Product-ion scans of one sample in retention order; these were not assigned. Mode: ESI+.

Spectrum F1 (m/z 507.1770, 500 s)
strong (above 20% of base peak) at m/z 265.084, 266.087, 507.174.
weak (below 20%) at m/z 170.980, 173.097, 189.052, 329.889, 430.125, 485.177, 503.206.

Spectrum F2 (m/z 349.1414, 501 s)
strong (above 20% of base peak) at m/z 203.178, 318.056, 349.144.
weak (below 20%) at m/z 95.088, 237.167, 261.874, 265.215, 286.995, 302.906, 311.130.

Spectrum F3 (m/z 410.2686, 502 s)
strong (above 20% of base peak) at m/z 121.028, 180.065, 410.269.
weak (below 20%) at m/z 86.023, 164.070, 181.068, 248.129, 249.132, 342.204, 405.126.

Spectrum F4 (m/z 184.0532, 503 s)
strong (above 20% of base peak) at m/z 117.981, 153.039, 155.084, 159.966, 161.039, 161.968, 170.040, 179.046, 180.016, 184.053.

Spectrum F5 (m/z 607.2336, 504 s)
strong (above 20% of base peak) at m/z 365.137, 607.233.
weak (below 20%) at m/z 203.180, 281.067, 345.232, 366.142, 379.088, 505.167, 506.158, 605.426.

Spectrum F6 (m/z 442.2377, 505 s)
strong (above 20% of base peak) at m/z 188.071, 199.110, 255.173, 374.175, 442.237.
weak (below 20%) at m/z 189.075, 244.133, 256.173, 267.174, 372.157.

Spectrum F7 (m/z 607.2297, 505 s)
strong (above 20% of base peak) at m/z 365.138, 607.230.
weak (below 20%) at m/z 161.132, 265.081, 272.993, 346.246, 366.139, 493.148, 506.166, 561.003.

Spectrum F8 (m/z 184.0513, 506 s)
strong (above 20% of base peak) at m/z 141.961, 152.028, 159.967, 161.035, 163.961, 170.033, 170.087, 177.977, 179.048, 184.055.

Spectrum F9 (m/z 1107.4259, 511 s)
strong (above 20% of base peak) at m/z 554.217, 555.221.
weak (below 20%) at m/z 310.107, 338.102, 339.104, 556.222.

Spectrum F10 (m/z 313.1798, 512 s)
strong (above 20% of base peak) at m/z 189.056, 215.068, 257.117, 313.181.
weak (below 20%) at m/z 161.050, 173.058, 174.064, 190.059, 213.053, 258.116.

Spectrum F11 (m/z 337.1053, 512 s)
strong (above 20% of base peak) at m/z 335.160, 337.108.
weak (below 20%) at m/z 135.118, 145.063, 205.027, 253.107, 294.677, 301.166, 315.100, 324.114.

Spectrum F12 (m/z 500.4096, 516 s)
strong (above 20% of base peak) at m/z 243.104, 259.097, 500.409.
weak (below 20%) at m/z 135.118, 189.053, 255.210, 260.098, 297.259, 441.370, 486.258.

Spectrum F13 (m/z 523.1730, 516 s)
strong (above 20% of base peak) at m/z 265.082, 481.368, 523.177.
weak (below 20%) at m/z 193.054, 203.176, 229.082, 281.082, 300.093, 482.382, 508.776.

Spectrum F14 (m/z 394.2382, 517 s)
strong (above 20% of base peak) at m/z 121.028, 187.076, 232.096, 394.238.
weak (below 20%) at m/z 146.061, 161.131, 163.148, 166.052, 188.079, 315.689.

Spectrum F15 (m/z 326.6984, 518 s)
strong (above 20% of base peak) at m/z 141.019, 147.120, 159.034, 177.042, 195.053, 261.105, 279.110, 279.161, 306.185, 306.686.

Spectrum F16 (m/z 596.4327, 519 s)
strong (above 20% of base peak) at m/z 596.431.
weak (below 20%) at m/z 83.051, 119.048, 240.106, 319.238, 417.321, 493.321, 494.333, 537.391, 538.399.

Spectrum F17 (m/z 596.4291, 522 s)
strong (above 20% of base peak) at m/z 537.396, 596.430.
weak (below 20%) at m/z 83.049, 100.077, 183.117, 337.251, 417.321, 493.332, 494.338, 538.396.

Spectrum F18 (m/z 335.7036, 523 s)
strong (above 20% of base peak) at m/z 139.104, 147.114, 165.069, 195.106, 241.145, 279.160, 296.245, 305.695, 315.140, 319.248.

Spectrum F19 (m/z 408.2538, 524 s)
strong (above 20% of base peak) at m/z 246.113, 408.253.
weak (below 20%) at m/z 121.027, 147.067, 152.071, 173.096, 180.066, 187.073, 230.118, 247.119.

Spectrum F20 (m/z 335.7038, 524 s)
strong (above 20% of base peak) at m/z 81.083, 115.062, 161.130, 187.149, 195.051, 286.141, 302.669, 305.816, 315.185, 325.184.

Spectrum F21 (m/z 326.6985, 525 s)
strong (above 20% of base peak) at m/z 141.022, 159.035, 177.043, 195.055, 261.104, 264.161, 267.155, 279.163, 306.185, 315.191.

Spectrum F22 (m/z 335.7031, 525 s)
strong (above 20% of base peak) at m/z 103.076, 159.037, 192.981, 195.055, 205.208, 230.080, 306.188, 313.229, 315.180, 315.675.

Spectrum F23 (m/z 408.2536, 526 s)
strong (above 20% of base peak) at m/z 121.027, 180.064, 182.046, 246.111, 408.255.
weak (below 20%) at m/z 81.066, 86.027, 119.086, 181.076, 187.075.

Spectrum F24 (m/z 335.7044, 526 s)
strong (above 20% of base peak) at m/z 141.022, 171.121, 215.055, 235.032, 288.145, 295.254, 307.200, 309.035, 312.122, 315.178.

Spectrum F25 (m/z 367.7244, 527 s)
strong (above 20% of base peak) at m/z 159.033, 177.043, 195.052, 255.152, 264.158, 282.165, 306.185, 306.684, 315.189, 315.693.

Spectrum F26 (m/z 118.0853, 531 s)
strong (above 20% of base peak) at m/z 118.086.
weak (below 20%) at m/z 91.055, 94.944, 116.068.

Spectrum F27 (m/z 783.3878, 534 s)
strong (above 20% of base peak) at m/z 403.186, 404.189.
weak (below 20%) at m/z 279.897, 281.089, 404.150, 405.203, 421.190, 444.212, 445.214, 670.437.

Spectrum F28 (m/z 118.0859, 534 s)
strong (above 20% of base peak) at m/z 118.086.
weak (below 20%) at m/z 76.933.

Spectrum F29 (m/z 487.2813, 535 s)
strong (above 20% of base peak) at m/z 339.290, 487.280.
weak (below 20%) at m/z 81.069, 148.997, 272.059, 340.290, 344.953, 367.674, 422.433, 485.267.

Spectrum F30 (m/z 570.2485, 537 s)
strong (above 20% of base peak) at m/z 326.136, 354.131, 570.248.
weak (below 20%) at m/z 268.062, 286.072, 327.141, 345.240, 355.128, 502.185, 568.228.

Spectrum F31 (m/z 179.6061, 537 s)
strong (above 20% of base peak) at m/z 81.071, 138.107, 168.099, 177.104.
weak (below 20%) at m/z 93.071, 149.094, 155.975, 159.097, 168.083, 177.039.

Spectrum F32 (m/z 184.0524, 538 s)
strong (above 20% of base peak) at m/z 161.038, 170.042, 177.978, 179.048.
weak (below 20%) at m/z 148.990, 152.021, 155.977, 159.973, 164.038, 174.970.

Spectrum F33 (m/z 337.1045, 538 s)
strong (above 20% of base peak) at m/z 337.103.
weak (below 20%) at m/z 95.087, 141.076, 199.003, 225.035, 227.053, 286.175, 294.900, 317.186, 323.891.

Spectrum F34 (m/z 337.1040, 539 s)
strong (above 20% of base peak) at m/z 337.104.
weak (below 20%) at m/z 205.039, 229.088, 259.090, 279.091, 287.717, 294.104, 305.179, 315.698, 325.694.

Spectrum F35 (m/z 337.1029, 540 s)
strong (above 20% of base peak) at m/z 337.101.
weak (below 20%) at m/z 147.117, 200.096, 234.150, 263.029, 286.041, 305.223, 312.112, 317.174, 333.213.

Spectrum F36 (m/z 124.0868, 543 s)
strong (above 20% of base peak) at m/z 124.085.
weak (below 20%) at m/z 83.061, 84.960, 97.079.

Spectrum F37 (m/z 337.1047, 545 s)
strong (above 20% of base peak) at m/z 337.105.
weak (below 20%) at m/z 110.101, 147.115, 175.033, 176.975, 266.108, 275.809, 282.059, 305.979, 312.919.

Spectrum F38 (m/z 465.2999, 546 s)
strong (above 20% of base peak) at m/z 183.042, 223.064, 225.045, 226.042, 297.080, 299.064, 300.062, 339.289, 371.103, 465.306.

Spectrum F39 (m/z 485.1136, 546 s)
strong (above 20% of base peak) at m/z 485.114.
weak (below 20%) at m/z 111.114, 163.130, 225.045, 229.085, 299.077, 301.058, 339.286, 453.020, 483.192.

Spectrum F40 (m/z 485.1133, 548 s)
strong (above 20% of base peak) at m/z 485.112.
weak (below 20%) at m/z 224.062, 225.062, 265.076, 289.811, 299.070, 301.053, 320.122, 339.301, 483.189.

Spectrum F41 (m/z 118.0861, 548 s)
strong (above 20% of base peak) at m/z 118.086.
weak (below 20%) at m/z 116.972, 117.959.

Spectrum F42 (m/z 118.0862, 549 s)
strong (above 20% of base peak) at m/z 118.085.
weak (below 20%) at m/z 104.019.

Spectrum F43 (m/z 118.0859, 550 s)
strong (above 20% of base peak) at m/z 118.085.
weak (below 20%) at m/z 77.939.

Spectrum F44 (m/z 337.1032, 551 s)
strong (above 20% of base peak) at m/z 317.170, 337.104.
weak (below 20%) at m/z 119.085, 131.041, 136.092, 189.051, 229.084, 274.862, 322.885, 326.904.

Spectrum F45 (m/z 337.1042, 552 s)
strong (above 20% of base peak) at m/z 337.106.
weak (below 20%) at m/z 99.135, 110.865, 129.989, 150.996, 167.022, 198.054, 220.878, 304.922, 307.365.

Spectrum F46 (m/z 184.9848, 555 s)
strong (above 20% of base peak) at m/z 117.976, 142.985, 161.036, 161.962, 170.041, 179.048.
weak (below 20%) at m/z 160.124, 167.109, 178.999, 179.937.

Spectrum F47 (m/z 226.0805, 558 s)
strong (above 20% of base peak) at m/z 139.986, 159.043, 175.011, 175.037, 187.035, 195.057, 201.054, 203.062, 220.913, 221.151.

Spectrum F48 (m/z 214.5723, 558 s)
strong (above 20% of base peak) at m/z 84.960, 143.992, 161.030, 170.042, 203.071, 212.026, 212.070, 213.043.
weak (below 20%) at m/z 188.867, 194.058.

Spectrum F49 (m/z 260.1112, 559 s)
strong (above 20% of base peak) at m/z 189.053, 202.024, 203.063, 205.049, 212.073, 217.050, 229.049.
weak (below 20%) at m/z 193.053, 213.062, 217.091.

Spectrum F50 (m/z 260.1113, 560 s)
strong (above 20% of base peak) at m/z 177.054, 189.055, 201.052, 203.072, 205.049, 212.071, 213.054, 217.050, 229.050, 244.074.

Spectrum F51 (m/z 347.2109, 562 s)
strong (above 20% of base peak) at m/z 81.030, 85.066, 123.117, 159.032, 177.040, 195.055, 228.125, 235.087, 264.154, 279.169.

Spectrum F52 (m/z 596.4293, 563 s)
strong (above 20% of base peak) at m/z 596.429.
weak (below 20%) at m/z 83.048, 147.118, 183.116, 310.108, 338.103, 363.269, 417.309, 537.389, 538.395.

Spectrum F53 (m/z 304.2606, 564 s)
strong (above 20% of base peak) at m/z 304.258.
weak (below 20%) at m/z 141.983, 164.090, 211.062, 231.057, 265.083, 285.195, 287.105, 295.078, 297.125.

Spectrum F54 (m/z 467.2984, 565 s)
strong (above 20% of base peak) at m/z 467.298.
weak (below 20%) at m/z 196.114, 227.090, 241.218, 242.221, 252.176, 267.123, 339.292, 363.262, 465.329.

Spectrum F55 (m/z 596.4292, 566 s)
strong (above 20% of base peak) at m/z 596.430.
weak (below 20%) at m/z 135.117, 147.120, 213.164, 319.243, 483.353, 493.333, 537.393, 538.397, 555.408.

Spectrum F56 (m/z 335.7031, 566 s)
strong (above 20% of base peak) at m/z 119.069, 135.115, 159.123, 177.041, 228.132, 255.128, 255.156, 255.267, 324.193, 324.906.

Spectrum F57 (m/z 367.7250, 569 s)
strong (above 20% of base peak) at m/z 195.053, 264.154, 273.160, 282.170, 306.183, 315.190, 315.693, 324.195, 324.701, 335.707.

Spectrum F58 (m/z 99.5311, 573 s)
strong (above 20% of base peak) at m/z 87.006, 89.143, 90.507, 97.008.

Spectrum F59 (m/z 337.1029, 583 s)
strong (above 20% of base peak) at m/z 337.104.
weak (below 20%) at m/z 195.054, 207.066, 232.913, 284.142, 303.123, 308.171, 308.685, 314.933, 316.674.

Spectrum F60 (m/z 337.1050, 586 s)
strong (above 20% of base peak) at m/z 337.106.
weak (below 20%) at m/z 154.076, 158.010, 176.980, 177.039, 244.146, 245.115, 265.130, 295.242, 317.184.

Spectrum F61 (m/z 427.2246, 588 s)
strong (above 20% of base peak) at m/z 427.223.
weak (below 20%) at m/z 214.134, 230.102, 249.099, 289.085, 304.215, 334.206, 349.071, 380.878, 396.258.

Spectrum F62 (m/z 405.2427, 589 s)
strong (above 20% of base peak) at m/z 189.055, 255.102, 269.117, 405.244.
weak (below 20%) at m/z 131.049, 163.145, 203.072, 229.085, 243.099, 283.129.

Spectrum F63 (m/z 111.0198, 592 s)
strong (above 20% of base peak) at m/z 88.004, 97.009, 97.030, 98.005, 100.012, 106.016, 109.016, 111.021.
weak (below 20%) at m/z 101.010, 105.013.

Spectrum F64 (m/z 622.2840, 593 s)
strong (above 20% of base peak) at m/z 310.107, 338.104, 622.282.
weak (below 20%) at m/z 166.048, 226.041, 229.086, 365.151, 557.321, 592.283, 619.220.

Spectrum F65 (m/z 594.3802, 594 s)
strong (above 20% of base peak) at m/z 594.380.
weak (below 20%) at m/z 297.700, 354.200, 367.209, 410.758, 461.241, 467.297, 481.316, 533.245, 592.250.

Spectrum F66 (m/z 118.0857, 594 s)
strong (above 20% of base peak) at m/z 117.959, 118.087.
weak (below 20%) at m/z 116.971, 117.069.

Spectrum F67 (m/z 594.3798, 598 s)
strong (above 20% of base peak) at m/z 594.379.
weak (below 20%) at m/z 354.211, 359.708, 410.754, 411.247, 416.248, 467.292, 523.840, 580.386, 581.383.

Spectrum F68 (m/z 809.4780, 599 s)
strong (above 20% of base peak) at m/z 163.148, 189.054, 243.102, 255.100, 269.117, 405.242, 406.244.
weak (below 20%) at m/z 203.071, 281.117, 295.132.

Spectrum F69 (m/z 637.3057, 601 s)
strong (above 20% of base peak) at m/z 166.049, 203.069, 396.246, 581.241, 637.303.
weak (below 20%) at m/z 121.029, 187.045, 242.219, 379.261, 525.180.

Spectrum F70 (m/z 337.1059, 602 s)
strong (above 20% of base peak) at m/z 111.079, 203.022, 335.180, 337.109.
weak (below 20%) at m/z 159.038, 166.998, 185.011, 243.057, 261.046, 335.235.

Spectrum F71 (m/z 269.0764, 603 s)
strong (above 20% of base peak) at m/z 111.116, 170.968, 212.148, 224.156, 234.816, 244.177, 244.868, 244.926, 246.052, 263.932.

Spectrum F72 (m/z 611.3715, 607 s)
strong (above 20% of base peak) at m/z 611.371.
weak (below 20%) at m/z 354.718, 362.724, 410.758, 467.797, 484.292, 484.795, 540.829, 597.366, 598.373.

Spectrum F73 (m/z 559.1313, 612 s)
strong (above 20% of base peak) at m/z 559.132.
weak (below 20%) at m/z 223.060, 225.057, 301.062, 356.066, 357.070, 371.100, 373.098, 374.100, 375.092.

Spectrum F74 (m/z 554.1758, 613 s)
strong (above 20% of base peak) at m/z 223.063, 225.043, 285.008, 299.063, 355.069, 356.075, 371.100, 372.101.
weak (below 20%) at m/z 300.060, 373.101.

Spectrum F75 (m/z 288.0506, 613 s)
strong (above 20% of base peak) at m/z 212.878, 225.041, 281.030, 288.051.
weak (below 20%) at m/z 206.981, 229.087, 241.024, 275.073, 282.027, 282.990.

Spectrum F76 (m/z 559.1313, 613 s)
strong (above 20% of base peak) at m/z 559.131.
weak (below 20%) at m/z 223.064, 224.064, 225.059, 285.011, 299.069, 371.094, 372.099, 373.095, 374.096.

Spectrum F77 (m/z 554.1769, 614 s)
strong (above 20% of base peak) at m/z 223.062, 224.065, 225.045, 285.008, 299.062, 355.067, 371.100, 372.102.
weak (below 20%) at m/z 286.012, 356.074.

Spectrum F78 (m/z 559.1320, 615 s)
strong (above 20% of base peak) at m/z 559.132.
weak (below 20%) at m/z 115.900, 198.125, 224.057, 225.045, 299.077, 301.056, 371.111, 372.096, 537.285.

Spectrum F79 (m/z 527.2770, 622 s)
strong (above 20% of base peak) at m/z 425.214, 527.275.
weak (below 20%) at m/z 95.090, 178.039, 190.094, 365.135, 387.275, 426.245, 474.661, 477.803.

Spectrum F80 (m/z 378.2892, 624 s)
strong (above 20% of base peak) at m/z 378.288.
weak (below 20%) at m/z 112.028, 167.022, 223.050, 245.156, 267.268, 341.232, 341.305, 359.249, 360.263.

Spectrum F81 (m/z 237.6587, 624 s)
strong (above 20% of base peak) at m/z 131.001, 149.011, 217.145, 226.149.
weak (below 20%) at m/z 81.071, 100.992, 109.103, 167.025, 208.128, 228.859.

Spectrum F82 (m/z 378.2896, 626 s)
strong (above 20% of base peak) at m/z 112.028, 131.001, 341.238, 341.306, 359.248, 378.288.
weak (below 20%) at m/z 149.012, 223.051, 245.163, 323.217.

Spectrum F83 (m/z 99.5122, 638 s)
strong (above 20% of base peak) at m/z 88.004, 92.952, 97.010, 99.514.

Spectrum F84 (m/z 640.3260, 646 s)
strong (above 20% of base peak) at m/z 166.050, 203.070, 234.110, 396.253, 640.328.
weak (below 20%) at m/z 163.150, 167.056, 175.039, 328.186, 397.264.

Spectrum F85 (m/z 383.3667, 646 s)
strong (above 20% of base peak) at m/z 383.364.
weak (below 20%) at m/z 111.117, 115.055, 141.145, 147.118, 161.134, 163.148, 165.157, 338.338, 358.866.

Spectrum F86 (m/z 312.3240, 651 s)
strong (above 20% of base peak) at m/z 312.328.
weak (below 20%) at m/z 88.073, 97.100, 139.981, 197.023, 214.007, 214.059, 241.055, 243.063, 292.888.

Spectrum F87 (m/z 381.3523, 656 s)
strong (above 20% of base peak) at m/z 381.356.
weak (below 20%) at m/z 121.103, 129.069, 133.106, 145.097, 165.176, 241.192, 275.270, 313.147, 320.157.

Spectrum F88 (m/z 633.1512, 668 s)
strong (above 20% of base peak) at m/z 633.151.
weak (below 20%) at m/z 223.065, 225.067, 286.013, 301.058, 357.066, 371.097, 372.098, 373.094, 447.123.

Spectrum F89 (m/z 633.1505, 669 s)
strong (above 20% of base peak) at m/z 633.150.
weak (below 20%) at m/z 223.065, 225.042, 299.060, 301.058, 357.072, 371.101, 372.106, 373.104, 446.112.

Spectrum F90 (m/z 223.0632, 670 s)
strong (above 20% of base peak) at m/z 124.123, 155.982, 156.982, 158.973, 165.128, 165.164, 182.966, 203.177, 218.051, 223.066.

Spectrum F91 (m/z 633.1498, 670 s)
strong (above 20% of base peak) at m/z 633.151.
weak (below 20%) at m/z 88.055, 147.114, 223.063, 225.047, 300.060, 357.066, 371.100, 372.106, 373.095.

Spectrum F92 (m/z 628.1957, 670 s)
strong (above 20% of base peak) at m/z 223.060, 225.044, 285.009, 299.060, 355.067, 356.073, 371.102, 373.097, 445.118.
weak (below 20%) at m/z 297.083.

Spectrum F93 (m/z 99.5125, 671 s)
strong (above 20% of base peak) at m/z 97.009, 98.007.
weak (below 20%) at m/z 99.511.

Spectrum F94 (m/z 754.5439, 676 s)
strong (above 20% of base peak) at m/z 754.545.
weak (below 20%) at m/z 184.043, 184.070, 426.338, 500.316, 539.027, 670.500, 736.559, 751.530, 752.541.

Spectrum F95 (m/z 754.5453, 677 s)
strong (above 20% of base peak) at m/z 754.545.
weak (below 20%) at m/z 184.073, 185.080, 240.208, 259.093, 474.080, 711.955, 737.540, 751.536, 752.517.

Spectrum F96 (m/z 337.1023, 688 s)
strong (above 20% of base peak) at m/z 337.102.
weak (below 20%) at m/z 97.077, 97.098, 111.114, 175.914, 252.841, 254.886, 256.912, 290.880, 335.258.

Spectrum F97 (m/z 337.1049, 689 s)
strong (above 20% of base peak) at m/z 337.105.
weak (below 20%) at m/z 86.061, 93.069, 178.146, 227.039, 248.920, 285.158, 313.794, 321.321, 335.250.

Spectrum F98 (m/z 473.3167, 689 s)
strong (above 20% of base peak) at m/z 305.132, 361.193, 417.256, 473.320.
weak (below 20%) at m/z 238.867, 249.063, 250.066, 362.197, 363.199, 418.257.

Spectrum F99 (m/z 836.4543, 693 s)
strong (above 20% of base peak) at m/z 166.049, 173.095, 189.054, 269.117, 396.253, 397.255, 441.206, 836.454.
weak (below 20%) at m/z 328.192, 575.504.

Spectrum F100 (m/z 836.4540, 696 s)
strong (above 20% of base peak) at m/z 166.048, 173.094, 269.117, 396.253, 441.206.
weak (below 20%) at m/z 189.051, 270.119, 347.127, 397.255, 836.456.

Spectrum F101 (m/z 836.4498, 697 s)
strong (above 20% of base peak) at m/z 166.050, 173.098, 189.054, 269.116, 347.127, 396.250, 441.204, 836.452.
weak (below 20%) at m/z 121.029, 397.253.

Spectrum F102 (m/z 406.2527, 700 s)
strong (above 20% of base peak) at m/z 85.027, 127.040, 145.047, 385.741, 386.241, 386.739, 394.742, 395.242, 395.746, 396.245.

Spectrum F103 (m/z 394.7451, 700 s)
strong (above 20% of base peak) at m/z 376.755, 377.256.
weak (below 20%) at m/z 135.121, 174.987, 176.989, 262.264, 377.220, 377.455, 392.482, 393.213.

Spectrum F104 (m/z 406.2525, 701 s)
strong (above 20% of base peak) at m/z 127.039, 145.043, 385.736, 394.747, 395.250, 395.745.
weak (below 20%) at m/z 97.100, 375.721, 386.239, 396.240.

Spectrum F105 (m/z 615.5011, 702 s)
strong (above 20% of base peak) at m/z 335.258, 597.486, 615.503.
weak (below 20%) at m/z 149.133, 161.133, 175.149, 336.264, 337.268, 541.473, 598.498.

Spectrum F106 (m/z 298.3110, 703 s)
strong (above 20% of base peak) at m/z 296.298, 298.307.
weak (below 20%) at m/z 90.977, 203.881, 213.059, 228.139, 228.886, 235.901, 256.261, 256.917.

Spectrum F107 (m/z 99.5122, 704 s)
strong (above 20% of base peak) at m/z 88.005, 97.010.
weak (below 20%) at m/z 74.939, 98.007.

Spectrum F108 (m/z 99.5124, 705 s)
strong (above 20% of base peak) at m/z 88.005, 89.005, 96.985, 97.008.
weak (below 20%) at m/z 94.945.

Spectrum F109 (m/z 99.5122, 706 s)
strong (above 20% of base peak) at m/z 88.004, 88.068, 96.993, 97.011.

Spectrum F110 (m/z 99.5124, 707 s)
strong (above 20% of base peak) at m/z 97.009, 99.512.
weak (below 20%) at m/z 88.003, 90.505.

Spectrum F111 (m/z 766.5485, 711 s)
strong (above 20% of base peak) at m/z 766.544.
weak (below 20%) at m/z 115.966, 167.069, 261.221, 292.194, 335.260, 423.798, 527.377, 533.466, 755.679.

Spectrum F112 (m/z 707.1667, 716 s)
strong (above 20% of base peak) at m/z 707.172.
weak (below 20%) at m/z 224.066, 266.999, 276.269, 299.061, 357.108, 371.107, 373.102, 432.098, 447.116.

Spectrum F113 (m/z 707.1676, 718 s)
strong (above 20% of base peak) at m/z 707.173.
weak (below 20%) at m/z 176.141, 209.025, 223.068, 231.048, 240.198, 371.115, 373.102, 382.284, 590.727.

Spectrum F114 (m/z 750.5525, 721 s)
strong (above 20% of base peak) at m/z 750.550.
weak (below 20%) at m/z 184.072, 285.113, 313.276, 320.258, 496.321, 552.354, 665.610, 732.176, 747.488.

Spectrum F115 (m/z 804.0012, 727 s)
strong (above 20% of base peak) at m/z 521.298, 799.530, 800.528, 801.532, 803.989.
weak (below 20%) at m/z 211.050, 261.220, 497.303, 520.299, 801.480.

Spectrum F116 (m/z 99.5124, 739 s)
strong (above 20% of base peak) at m/z 78.999, 97.010.
weak (below 20%) at m/z 74.941, 88.003.

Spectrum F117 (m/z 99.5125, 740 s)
strong (above 20% of base peak) at m/z 97.009, 98.008.

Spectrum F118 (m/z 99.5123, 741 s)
strong (above 20% of base peak) at m/z 89.002, 97.012, 98.006.
weak (below 20%) at m/z 88.005, 93.002, 97.855.

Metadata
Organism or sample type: Citrus sinensis
Instrument: maXis 4G
Preparation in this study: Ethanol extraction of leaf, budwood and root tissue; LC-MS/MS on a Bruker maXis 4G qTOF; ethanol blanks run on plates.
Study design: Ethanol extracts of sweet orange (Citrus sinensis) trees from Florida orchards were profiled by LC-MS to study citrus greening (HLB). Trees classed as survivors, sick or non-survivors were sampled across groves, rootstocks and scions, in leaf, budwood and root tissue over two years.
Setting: orchard grove
Disease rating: 1.5
Health: Survivor
Genotype: rootstock Sour Orange
Material: Roots
Extract: ethanol
Strain: Parson Brown scion
Title: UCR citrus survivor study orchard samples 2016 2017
